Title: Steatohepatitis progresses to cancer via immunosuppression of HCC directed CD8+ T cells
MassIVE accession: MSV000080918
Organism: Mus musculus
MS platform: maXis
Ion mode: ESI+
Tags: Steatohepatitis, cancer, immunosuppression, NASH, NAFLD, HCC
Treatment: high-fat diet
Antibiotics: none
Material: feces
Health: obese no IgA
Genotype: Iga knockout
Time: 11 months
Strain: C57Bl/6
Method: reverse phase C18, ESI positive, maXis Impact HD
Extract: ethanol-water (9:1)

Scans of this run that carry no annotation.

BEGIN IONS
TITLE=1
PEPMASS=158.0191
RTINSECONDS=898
90.947 45
97.968 29
98.973 22
113.965 31
115.976 25
118.942 28
128.950 52
132.959 100
135.947 34
142.954 26
146.963 21
150.971 87
153.962 35
155.975 19
END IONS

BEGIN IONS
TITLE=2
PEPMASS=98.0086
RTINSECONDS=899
77.998 14
87.004 100
90.946 4
96.009 43
END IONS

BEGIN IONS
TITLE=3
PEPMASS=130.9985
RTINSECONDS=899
86.095 100
88.101 9
90.905 18
90.948 36
94.017 9
96.992 10
97.008 20
99.023 9
108.956 17
113.964 83
114.967 10
115.965 18
119.020 12
122.017 19
END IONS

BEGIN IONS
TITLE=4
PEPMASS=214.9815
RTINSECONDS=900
84.962 22
90.946 70
97.100 22
132.959 93
143.989 20
149.965 44
150.969 100
155.976 26
167.975 35
168.977 40
172.977 18
173.965 55
191.974 82
209.985 20
END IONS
